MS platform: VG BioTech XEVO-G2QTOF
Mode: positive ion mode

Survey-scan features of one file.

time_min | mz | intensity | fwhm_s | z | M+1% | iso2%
13.33 | 140.995 | 1.8e2 | 4 | - | - | -
13.33 | 145.956 | 1.4e2 | 11 | - | - | -
13.33 | 142.992 | 1.3e2 | 12 | - | - | -
13.35 | 303.884 | 2.6e2 | 3 | - | - | -
13.35 | 275.891 | 1.8e2 | 13 | - | - | -
13.35 | 98.512 | 1.5e2 | 5 | - | - | -
13.35 | 201.957 | 1.4e2 | 3 | - | - | -
13.35 | 126.956 | 1.1e2 | 5 | - | - | -
13.36 | 142.964 | 2.7e2 | 8 | - | - | -
13.38 | 158.004 | 3.7e2 | 8 | - | - | -
13.38 | 186.986 | 1.9e2 | 3 | - | - | -
13.38 | 287.887 | 1.1e2 | 8 | - | - | -
13.41 | 117.934 | 2.5e2 | 4 | - | - | -
13.41 | 195.995 | 1.5e2 | 5 | - | - | -
13.41 | 140.963 | 1.3e2 | 5 | - | - | -
13.43 | 118.944 | 2.4e2 | 5 | - | - | -
13.44 | 128.969 | 1.9e2 | 15 | - | - | -
13.44 | 136.953 | 1.2e2 | 5 | - | - | -
13.45 | 154.964 | 1.7e2 | 24 | - | - | -
13.45 | 89.940 | 1.6e2 | 3 | - | - | -
13.46 | 154.984 | 1.4e2 | 5 | - | - | -
13.47 | 187.958 | 1.9e2 | 12 | - | - | -
13.47 | 110.022 | 1.2e2 | 3 | - | - | -
13.47 | 147.932 | 1.2e2 | 7 | - | - | -
13.49 | 161.967 | 2.3e2 | 6 | - | - | -
13.49 | 184.960 | 1.6e2 | 6 | - | - | -
13.50 | 183.987 | 2.6e2 | 4 | - | - | -
13.50 | 276.894 | 1.9e2 | 4 | - | - | -
13.50 | 128.972 | 1.5e2 | 4 | - | - | -
13.50 | 236.936 | 1.4e2 | 6 | - | - | -
13.50 | 136.947 | 1.2e2 | 4 | - | - | -
13.51 | 97.968 | 3.8e2 | 14 | - | - | -
13.51 | 147.928 | 1.5e2 | 7 | - | - | -
13.53 | 263.864 | 1.4e2 | 5 | - | - | -
13.53 | 89.940 | 1.2e2 | 4 | - | - | -
13.56 | 275.889 | 1.5e2 | 5 | - | - | -
13.56 | 180.987 | 1.4e2 | 7 | - | - | -
13.56 | 241.876 | 1.3e2 | 3 | - | - | -
13.56 | 200.970 | 1.1e2 | 4 | - | - | -
13.57 | 106.991 | 1.3e2 | 3 | - | - | -
13.58 | 112.955 | 1.3e2 | 1 | - | - | -
13.58 | 107.950 | 3.9e2 | 5 | - | - | -
13.58 | 145.928 | 3.4e2 | 9 | - | - | -
13.59 | 195.994 | 1.4e2 | 2 | - | - | -
13.59 | 235.872 | 1.2e2 | 4 | - | - | -
13.59 | 186.987 | 1.1e2 | 3 | - | - | -
13.60 | 146.937 | 2.4e2 | 8 | - | - | -
13.60 | 159.971 | 3.5e2 | 3 | - | - | -
13.61 | 136.952 | 2.1e2 | 6 | - | - | -
13.61 | 187.959 | 1.6e2 | 3 | - | - | -
13.62 | 156.967 | 2.7e2 | 7 | - | - | -
13.62 | 161.970 | 2.2e2 | 3 | - | - | -
13.62 | 241.881 | 2.2e2 | 3 | - | - | -
13.62 | 111.017 | 1.7e2 | 4 | - | - | -
13.62 | 246.863 | 1.3e2 | 4 | - | - | -
13.64 | 169.976 | 1.8e2 | 2 | - | - | -
13.64 | 156.962 | 1.8e2 | 7 | - | - | -
13.64 | 193.928 | 1.3e2 | 3 | - | - | -
13.65 | 161.967 | 1.6e2 | 5 | - | - | -
13.65 | 102.012 | 1.6e2 | 3 | - | - | -
13.66 | 182.964 | 1.9e2 | 5 | - | - | -
13.66 | 107.947 | 1.6e2 | 4 | - | - | -
13.66 | 183.958 | 1.1e2 | 4 | - | - | -
13.66 | 100.933 | 1.3e2 | 4 | - | - | -
13.66 | 128.966 | 1.2e2 | 3 | - | - | -
13.66 | 208.941 | 1.2e2 | 4 | - | - | -
13.67 | 171.987 | 1.2e2 | 3 | - | - | -
13.70 | 164.947 | 1.5e2 | 10 | - | - | -
13.70 | 223.061 | 1.4e2 | 3 | - | - | -
13.70 | 182.961 | 2.4e2 | 7 | - | - | -
13.70 | 145.953 | 2.4e2 | 4 | - | - | -
13.70 | 180.987 | 1.5e2 | 3 | - | - | -
13.71 | 107.950 | 3.3e2 | 5 | - | - | -
13.71 | 171.992 | 2.3e2 | 2 | - | - | -
13.71 | 130.010 | 1.7e2 | 3 | - | - | -
13.71 | 145.932 | 1.6e2 | 4 | - | - | -
13.72 | 146.939 | 1.9e2 | 4 | - | - | -
13.72 | 140.997 | 1.4e2 | 2 | - | - | -
13.73 | 114.971 | 1.2e2 | 2 | - | - | -
13.73 | 241.886 | 1.7e2 | 3 | - | - | -
13.74 | 89.940 | 1.3e2 | 7 | - | - | -
13.75 | 146.942 | 2.1e2 | 1 | - | - | -
13.75 | 184.960 | 1.7e2 | 1 | - | - | -
13.76 | 186.983 | 1.9e2 | 2 | - | - | -
13.76 | 100.930 | 1.3e2 | 8 | - | - | -
13.76 | 116.945 | 1.2e2 | 7 | - | - | -
13.76 | 136.951 | 3.9e2 | 3 | - | - | -
13.76 | 131.932 | 1.9e2 | 2 | - | - | -
13.76 | 110.020 | 1.1e2 | 3 | - | - | -
13.76 | 153.128 | 1.1e2 | 3 | - | - | -
13.77 | 142.963 | 3.4e2 | 9 | - | - | -
13.77 | 154.990 | 2.8e2 | 2 | - | - | -
13.77 | 187.963 | 1.9e2 | 10 | - | - | -
13.77 | 112.954 | 1.4e2 | 3 | - | - | -
13.77 | 235.870 | 1.8e2 | 2 | - | - | -
13.77 | 117.942 | 1.4e2 | 2 | - | - | -
13.77 | 128.971 | 1.3e2 | 5 | - | - | -
13.78 | 145.929 | 3.1e2 | 5 | - | - | -
13.78 | 130.007 | 1.8e2 | 2 | - | - | -
13.78 | 154.971 | 1.6e2 | 4 | - | - | -
13.78 | 246.859 | 1.1e2 | 3 | - | - | -
13.82 | 287.895 | 1.5e2 | 4 | - | - | -
13.82 | 241.889 | 1.2e2 | 5 | - | - | -
13.85 | 158.003 | 2.6e2 | 10 | - | - | -
13.85 | 241.882 | 1.8e2 | 4 | - | - | -
13.85 | 154.987 | 1.7e2 | 5 | - | - | -
13.86 | 172.976 | 1.7e2 | 3 | - | - | -
13.86 | 276.898 | 1.2e2 | 3 | - | - | -
13.87 | 258.882 | 2.0e2 | 12 | - | - | -
13.87 | 202.955 | 1.2e2 | 5 | - | - | -
13.87 | 140.994 | 1.5e2 | 6 | - | - | -
13.88 | 97.969 | 3.6e2 | 7 | - | - | -
13.88 | 100.932 | 1.5e2 | 2 | - | - | -
13.88 | 106.991 | 1.4e2 | 5 | - | - | -
13.88 | 163.967 | 1.1e2 | 4 | - | - | -
13.89 | 130.007 | 1.4e2 | 5 | - | - | -
13.89 | 193.926 | 1.1e2 | 3 | - | - | -
13.90 | 154.992 | 2.0e2 | 3 | - | - | -
13.91 | 154.966 | 2.0e2 | 3 | - | - | -
13.91 | 186.983 | 1.5e2 | 4 | - | - | -
13.91 | 160.971 | 1.1e2 | 3 | - | - | -
13.92 | 172.958 | 1.6e2 | 3 | - | - | -
13.92 | 140.997 | 1.4e2 | 2 | - | - | -
13.92 | 99.969 | 1.2e2 | 2 | - | - | -
13.93 | 111.971 | 1.3e2 | 3 | - | - | -
13.93 | 131.932 | 1.1e2 | 9 | - | - | -
13.94 | 139.961 | 3.8e2 | 2 | - | - | -
13.94 | 171.999 | 1.2e2 | 2 | - | - | -
13.94 | 107.949 | 2.7e2 | 9 | - | - | -
13.95 | 187.966 | 1.9e2 | 4 | - | - | -
13.95 | 169.979 | 1.4e2 | 2 | - | - | -
13.95 | 199.988 | 1.2e2 | 4 | - | - | -
13.97 | 164.948 | 2.8e2 | 13 | - | - | -
13.97 | 241.884 | 1.8e2 | 5 | - | - | -
13.99 | 97.971 | 1.8e2 | 4 | - | - | -
14.00 | 143.965 | 1.6e2 | 3 | - | - | -
14.01 | 158.002 | 2.4e2 | 1 | - | - | -
14.01 | 145.956 | 1.6e2 | 4 | - | - | -
14.02 | 142.964 | 2.9e2 | 5 | - | - | -
14.03 | 235.868 | 1.3e2 | 4 | - | - | -
14.03 | 153.130 | 1.1e2 | 3 | - | - | -
14.04 | 187.965 | 1.2e2 | 4 | - | - | -
14.04 | 154.968 | 1.6e2 | 3 | - | - | -
14.05 | 186.984 | 1.5e2 | 3 | - | - | -
14.05 | 182.961 | 2.0e2 | 11 | - | - | -
14.05 | 116.947 | 1.2e2 | 2 | - | - | -
14.06 | 106.992 | 1.7e2 | 1 | - | - | -
14.06 | 164.945 | 1.6e2 | 2 | - | - | -
14.06 | 100.930 | 1.6e2 | 3 | - | - | -
14.06 | 96.960 | 1.5e2 | 2 | - | - | -
14.07 | 139.963 | 3.6e2 | 3 | - | - | -
14.07 | 156.966 | 2.2e2 | 5 | - | - | -
14.07 | 117.931 | 2.1e2 | 6 | - | - | -
14.07 | 130.008 | 2.0e2 | 2 | - | - | -
14.07 | 287.887 | 1.4e2 | 2 | - | - | -
14.07 | 117.939 | 1.2e2 | 1 | - | - | -
14.08 | 184.990 | 1.7e2 | 3 | - | - | -
14.08 | 147.930 | 1.2e2 | 2 | - | - | -
14.09 | 241.883 | 2.3e2 | 1 | - | - | -
14.09 | 158.000 | 2.2e2 | 2 | - | - | -
14.11 | 149.932 | 1.3e2 | 4 | - | - | -
14.12 | 154.966 | 1.5e2 | 6 | - | - | -
14.12 | 145.953 | 1.9e2 | 8 | - | - | -
14.12 | 130.009 | 1.6e2 | 3 | - | - | -
14.15 | 139.962 | 3.4e2 | 8 | - | - | -
14.15 | 187.966 | 1.2e2 | 5 | - | - | -
14.15 | 140.993 | 1.2e2 | 4 | - | - | -
14.15 | 258.891 | 1.4e2 | 5 | - | - | -
14.15 | 153.128 | 1.3e2 | 4 | - | - | -
14.16 | 241.879 | 1.1e2 | 6 | - | - | -
14.16 | 130.005 | 1.6e2 | 6 | - | - | -
14.17 | 142.959 | 3.4e2 | 6 | - | - | -
14.17 | 156.968 | 2.2e2 | 1 | - | - | -
14.17 | 263.866 | 1.4e2 | 5 | - | - | -
14.18 | 258.888 | 1.6e2 | 3 | - | - | -
14.18 | 131.929 | 1.2e2 | 7 | - | - | -
14.19 | 161.975 | 1.2e2 | 3 | - | - | -
14.19 | 147.928 | 1.3e2 | 4 | - | - | -
14.19 | 169.981 | 1.2e2 | 6 | - | - | -
14.20 | 171.994 | 1.2e2 | 3 | - | - | -
14.21 | 186.979 | 1.4e2 | 4 | - | - | -
14.22 | 102.011 | 1.5e2 | 2 | - | - | -
14.22 | 100.931 | 1.4e2 | 1 | - | - | -
14.23 | 136.951 | 2.4e2 | 2 | - | - | -
14.23 | 146.932 | 1.2e2 | 2 | - | - | -
14.23 | 143.955 | 3.0e2 | 2 | - | - | -
14.23 | 96.962 | 2.1e2 | 2 | - | - | -
14.23 | 145.957 | 1.3e2 | 2 | - | - | -
14.23 | 164.942 | 1.2e2 | 3 | - | - | -
14.23 | 157.994 | 1.2e2 | 2 | - | - | -
14.24 | 275.886 | 1.1e2 | 3 | - | - | -
14.25 | 171.991 | 1.9e2 | 5 | - | - | -
14.25 | 130.009 | 1.9e2 | 9 | - | - | -
14.25 | 182.962 | 1.6e2 | 8 | - | - | -
14.25 | 111.969 | 1.2e2 | 5 | - | - | -
14.26 | 186.981 | 2.0e2 | 4 | - | - | -
14.26 | 154.964 | 1.3e2 | 4 | - | - | -
14.26 | 133.949 | 1.1e2 | 7 | - | - | -
14.27 | 159.959 | 1.4e2 | 4 | - | - | -
14.27 | 96.960 | 2.1e2 | 6 | - | - | -
14.27 | 89.940 | 1.3e2 | 8 | - | - | -
14.30 | 161.967 | 2.0e2 | 6 | - | - | -
14.30 | 169.979 | 1.8e2 | 4 | - | - | -
14.31 | 145.929 | 3.4e2 | 5 | - | - | -
14.31 | 158.003 | 3.2e2 | 4 | - | - | -
14.31 | 130.005 | 2.1e2 | 6 | - | - | -
14.31 | 131.973 | 1.2e2 | 4 | - | - | -
14.32 | 153.125 | 1.2e2 | 5 | - | - | -
14.32 | 117.936 | 2.0e2 | 4 | - | - | -
14.32 | 161.973 | 1.4e2 | 5 | - | - | -
14.32 | 280.875 | 1.3e2 | 4 | - | - | -
14.33 | 140.996 | 1.7e2 | 2 | - | - | -
14.34 | 186.978 | 1.8e2 | 2 | - | - | -
14.35 | 185.990 | 1.1e2 | 4 | - | - | -
14.36 | 149.934 | 1.3e2 | 3 | - | - | -
14.36 | 145.957 | 1.2e2 | 4 | - | - | -
14.36 | 154.959 | 1.2e2 | 2 | - | - | -
14.36 | 186.982 | 1.9e2 | 2 | - | - | -
14.36 | 199.988 | 1.4e2 | 1 | - | - | -
14.37 | 169.977 | 1.7e2 | 6 | - | - | -
14.37 | 223.058 | 1.6e2 | 2 | - | - | -
14.38 | 154.989 | 1.6e2 | 3 | - | - | -
14.38 | 139.986 | 1.1e2 | 2 | - | - | -
14.38 | 96.960 | 1.9e2 | 7 | - | - | -
14.38 | 164.947 | 1.3e2 | 2 | - | - | -
14.39 | 161.969 | 2.3e2 | 4 | - | - | -
14.39 | 97.970 | 1.6e2 | 7 | - | - | -
14.39 | 258.887 | 1.4e2 | 6 | - | - | -
14.39 | 235.873 | 1.3e2 | 2 | - | - | -
14.39 | 112.955 | 1.2e2 | 2 | - | - | -
14.39 | 136.952 | 2.4e2 | 6 | - | - | -
14.39 | 139.960 | 2.3e2 | 5 | - | - | -
14.40 | 146.935 | 2.3e2 | 3 | - | - | -
14.40 | 171.989 | 1.3e2 | 2 | - | - | -
14.41 | 291.951 | 1.3e2 | 1 | - | - | -
14.42 | 184.957 | 1.9e2 | 3 | - | - | -
14.42 | 129.954 | 1.1e2 | 4 | - | - | -
14.45 | 184.983 | 2.8e2 | 7 | - | - | -
14.45 | 164.949 | 1.5e2 | 3 | - | - | -
14.45 | 169.974 | 1.3e2 | 4 | - | - | -
14.45 | 130.006 | 2.1e2 | 7 | - | - | -
14.46 | 184.987 | 3.0e2 | 9 | - | - | -
14.46 | 140.996 | 1.1e2 | 2 | - | - | -
14.49 | 158.004 | 2.3e2 | 7 | - | - | -
14.49 | 139.964 | 3.4e2 | 3 | - | - | -
14.49 | 142.962 | 2.9e2 | 10 | - | - | -
14.49 | 143.955 | 2.2e2 | 2 | - | - | -
14.49 | 130.010 | 1.5e2 | 3 | - | - | -
14.50 | 158.000 | 3.5e2 | 2 | - | - | -
14.50 | 163.966 | 1.2e2 | 5 | - | - | -
14.51 | 117.931 | 2.1e2 | 2 | - | - | -
14.51 | 148.975 | 1.2e2 | 3 | - | - | -
14.52 | 96.960 | 2.6e2 | 2 | - | - | -
14.52 | 187.966 | 1.3e2 | 3 | - | - | -
14.52 | 154.966 | 1.3e2 | 5 | - | - | -
14.53 | 153.126 | 1.2e2 | 4 | - | - | -
14.53 | 169.979 | 1.3e2 | 5 | - | - | -
14.54 | 171.989 | 1.7e2 | 3 | - | - | -
14.54 | 241.883 | 1.7e2 | 7 | - | - | -
14.54 | 187.955 | 1.3e2 | 4 | - | - | -
14.54 | 130.009 | 1.8e2 | 2 | - | - | -
14.54 | 147.934 | 1.7e2 | 4 | - | - | -
14.55 | 171.994 | 2.0e2 | 6 | - | - | -
14.55 | 145.953 | 1.8e2 | 6 | - | - | -
14.55 | 100.930 | 1.2e2 | 6 | - | - | -
14.56 | 159.964 | 3.3e2 | 2 | - | - | -
14.57 | 136.949 | 2.3e2 | 3 | - | - | -
14.57 | 199.985 | 1.2e2 | 6 | - | - | -
14.57 | 223.064 | 1.1e2 | 4 | - | - | -
14.57 | 96.958 | 2.1e2 | 3 | - | - | -
14.57 | 161.967 | 1.8e2 | 5 | - | - | -
14.60 | 159.972 | 2.7e2 | 3 | - | - | -
14.60 | 147.929 | 1.6e2 | 3 | - | - | -
14.61 | 142.956 | 2.2e2 | 7 | - | - | -
14.61 | 164.945 | 1.3e2 | 4 | - | - | -
14.62 | 156.967 | 2.8e2 | 4 | - | - | -
14.63 | 145.925 | 2.2e2 | 7 | - | - | -
14.63 | 186.978 | 2.1e2 | 2 | - | - | -
14.63 | 258.886 | 1.9e2 | 6 | - | - | -
14.63 | 126.952 | 1.2e2 | 4 | - | - | -
14.64 | 97.968 | 2.6e2 | 3 | - | - | -
14.64 | 184.964 | 1.2e2 | 6 | - | - | -
14.65 | 130.005 | 1.5e2 | 2 | - | - | -
14.65 | 128.969 | 1.4e2 | 3 | - | - | -
14.66 | 182.959 | 1.3e2 | 2 | - | - | -
14.67 | 241.882 | 1.5e2 | 2 | - | - | -
14.67 | 187.964 | 1.4e2 | 1 | - | - | -
14.67 | 114.969 | 1.3e2 | 3 | - | - | -
14.68 | 142.962 | 2.4e2 | 9 | - | - | -
14.68 | 89.939 | 2.2e2 | 2 | - | - | -
14.68 | 161.968 | 2.1e2 | 7 | - | - | -
14.69 | 139.963 | 2.8e2 | 9 | - | - | -
14.69 | 303.880 | 1.2e2 | 1 | - | - | -
14.70 | 117.934 | 3.7e2 | 7 | - | - | -
14.70 | 169.975 | 1.5e2 | 2 | - | - | -
14.70 | 241.885 | 1.3e2 | 1 | - | - | -
14.70 | 146.941 | 2.1e2 | 4 | - | - | -
14.71 | 154.990 | 1.2e2 | 4 | - | - | -
14.71 | 158.003 | 3.4e2 | 4 | - | - | -
14.71 | 161.970 | 1.6e2 | 6 | - | - | -
14.71 | 236.938 | 1.3e2 | 1 | - | - | -
14.72 | 136.949 | 1.9e2 | 7 | - | - | -
14.72 | 100.930 | 1.3e2 | 3 | - | - | -
14.75 | 136.953 | 1.6e2 | 6 | - | - | -
14.76 | 164.947 | 1.1e2 | 9 | - | - | -
14.77 | 107.950 | 3.3e2 | 4 | - | - | -
14.77 | 143.957 | 3.8e2 | 3 | - | - | -
14.78 | 171.150 | 1.1e2 | 2 | - | - | -
14.78 | 117.930 | 3.1e2 | 2 | - | - | -
14.79 | 154.966 | 1.3e2 | 3 | - | - | -
14.79 | 97.967 | 2.5e2 | 4 | - | - | -
14.79 | 184.959 | 1.2e2 | 3 | - | - | -
14.80 | 223.062 | 1.5e2 | 2 | - | - | -
14.81 | 184.984 | 3.0e2 | 8 | - | - | -
14.82 | 117.932 | 2.9e2 | 2 | - | - | -
14.83 | 96.961 | 2.0e2 | 10 | - | - | -
14.84 | 136.949 | 1.7e2 | 2 | - | - | -
14.84 | 102.014 | 1.5e2 | 5 | - | - | -
14.84 | 169.977 | 2.1e2 | 2 | - | - | -
14.84 | 158.006 | 1.6e2 | 5 | - | - | -
14.85 | 156.967 | 2.0e2 | 6 | - | - | -
14.85 | 154.990 | 1.2e2 | 5 | - | - | -
14.86 | 89.940 | 1.5e2 | 4 | - | - | -
14.86 | 161.967 | 1.1e2 | 4 | - | - | -
14.87 | 241.884 | 1.6e2 | 3 | - | - | -
14.87 | 153.125 | 1.4e2 | 4 | - | - | -
14.87 | 140.994 | 1.1e2 | 5 | - | - | -
14.87 | 136.944 | 1.9e2 | 4 | - | - | -
14.90 | 140.998 | 1.4e2 | 6 | - | - | -
14.90 | 161.972 | 1.1e2 | 5 | - | - | -
14.91 | 241.878 | 1.4e2 | 2 | - | - | -
14.91 | 107.946 | 1.9e2 | 4 | - | - | -
14.91 | 164.944 | 1.3e2 | 2 | - | - | -
14.95 | 107.951 | 3.3e2 | 2 | - | - | -
14.95 | 89.940 | 1.9e2 | 2 | - | - | -
14.96 | 187.968 | 1.5e2 | 3 | - | - | -
